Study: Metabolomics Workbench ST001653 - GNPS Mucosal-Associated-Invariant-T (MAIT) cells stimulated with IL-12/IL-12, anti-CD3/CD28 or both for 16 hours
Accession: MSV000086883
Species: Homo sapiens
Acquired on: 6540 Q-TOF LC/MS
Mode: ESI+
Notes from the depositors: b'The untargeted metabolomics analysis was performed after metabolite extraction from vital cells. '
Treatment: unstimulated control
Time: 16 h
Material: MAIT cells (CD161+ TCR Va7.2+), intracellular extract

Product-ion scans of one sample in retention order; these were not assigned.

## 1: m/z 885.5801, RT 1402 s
m/z (Th) | int
87.0419 | 73
164.0524 | 13
336.1512 | 13
389.2388 | 26
487.2798 | 17
632.1809 | 15
648.5649 | 10
753.2434 | 100
756.1913 | 16
772.2923 | 68
774.9473 | 68
792.6467 | 33
804.1314 | 11
807.4659 | 8
809.6953 | 82
818.7577 | 27
825.4902 | 56
831.4303 | 24
835.4380 | 46
851.7067 | 26
870.7450 | 16
877.4501 | 38

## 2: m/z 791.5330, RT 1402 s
m/z (Th) | int
60.0456 | 27
60.0668 | 4
97.0285 | 55
97.0617 | 5
248.0772 | 100
248.1422 | 4
291.1601 | 4
298.9893 | 49
421.1357 | 3
550.4111 | 5
633.5364 | 13
682.9280 | 9
702.7988 | 23
708.0804 | 6
717.5510 | 19
717.6024 | 3
726.8728 | 7
728.1194 | 6
734.9835 | 34
756.5937 | 13
758.4900 | 18
774.4889 | 4

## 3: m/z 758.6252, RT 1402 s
m/z (Th) | int
136.0624 | 53
241.9145 | 15
266.2816 | 15
369.1552 | 17
381.3937 | 11
644.1129 | 29
644.6754 | 11
644.7019 | 10
670.6261 | 11
675.6055 | 100
675.6826 | 10
683.5936 | 24
688.0302 | 11
694.7607 | 14
701.0762 | 19
702.6514 | 17
709.5100 | 49
716.8873 | 18
717.5125 | 11
724.7819 | 43
730.4330 | 10
742.4497 | 21

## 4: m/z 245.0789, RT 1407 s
m/z (Th) | int
67.0540 | 100
67.0908 | 12
94.0613 | 22
94.1073 | 15
105.9052 | 20
156.9403 | 54
183.9118 | 63
202.8535 | 89
202.8899 | 11
204.8064 | 54

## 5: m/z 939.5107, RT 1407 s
m/z (Th) | int
141.8974 | 14
147.8226 | 13
223.9621 | 57
273.2396 | 5
336.8615 | 6
428.9656 | 5
785.4839 | 86
785.5602 | 13
792.7044 | 67
792.7773 | 7
792.8260 | 4
825.4047 | 42
827.0800 | 16
840.2144 | 23
848.5031 | 30
850.8028 | 22
862.8016 | 9
874.4502 | 63
885.0452 | 100
885.1199 | 8
891.4609 | 6
910.7068 | 13

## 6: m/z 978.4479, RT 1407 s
m/z (Th) | int
112.0055 | 5
137.0294 | 21
137.0450 | 9
222.7749 | 17
253.0245 | 26
269.0136 | 5
297.8029 | 17
517.3905 | 8
669.4919 | 22
858.4205 | 53
870.4980 | 100
870.5829 | 14
879.1796 | 66
933.4106 | 43
933.4794 | 4
934.5346 | 18
937.4388 | 36
945.3650 | 24
959.3001 | 74
978.4473 | 31

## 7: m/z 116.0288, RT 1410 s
m/z (Th) | int
60.9851 | 78
62.9851 | 40
63.9276 | 68
63.9706 | 4
70.9421 | 33
72.9347 | 42
73.9380 | 46
73.9548 | 11
73.9726 | 3
75.0019 | 67
75.0237 | 8
77.9474 | 14
86.0167 | 100
86.0441 | 7

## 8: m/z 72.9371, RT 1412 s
m/z (Th) | int
63.9276 | 100
64.0567 | 9
64.0931 | 6
64.1571 | 3
65.9263 | 59

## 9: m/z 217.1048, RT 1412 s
m/z (Th) | int
71.0482 | 16
96.9596 | 25
98.9295 | 8
129.0689 | 31
136.8678 | 28
136.9303 | 100
155.0689 | 20
194.9218 | 28
194.9557 | 4
200.9173 | 21

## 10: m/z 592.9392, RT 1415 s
m/z (Th) | int
136.0605 | 100
137.0674 | 24
164.0543 | 34
192.0505 | 28
211.0625 | 8
261.1419 | 26
312.0512 | 27
336.3044 | 19
407.8457 | 18
445.8309 | 9
447.8946 | 27
462.8750 | 17
463.8826 | 13
475.8861 | 14
483.0598 | 58
518.3242 | 15
521.0128 | 9
547.3875 | 20
547.4509 | 8
560.9167 | 97
561.9128 | 46
577.7006 | 24

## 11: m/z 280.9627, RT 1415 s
m/z (Th) | int
84.9594 | 44
84.9767 | 6
97.8704 | 4
115.8675 | 7
120.0020 | 43
132.0415 | 18
135.1624 | 10
136.0602 | 100
141.1777 | 3
143.9459 | 24
164.0543 | 60
165.1181 | 5
212.9429 | 5
212.9570 | 5
232.1738 | 3
249.8690 | 22
249.8963 | 7
278.8686 | 33
278.9120 | 4

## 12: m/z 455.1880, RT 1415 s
m/z (Th) | int
74.9320 | 19
84.9583 | 19
84.9806 | 3
90.9030 | 10
90.9755 | 25
90.9933 | 5
91.0329 | 1
100.8790 | 13
312.8327 | 14
358.8628 | 12
360.8929 | 1
360.9755 | 4
366.8163 | 11
373.2845 | 5
378.7621 | 11
384.0594 | 4
384.2838 | 11
393.2461 | 15
401.7020 | 28
401.8189 | 1
406.2638 | 13
455.1880 | 100
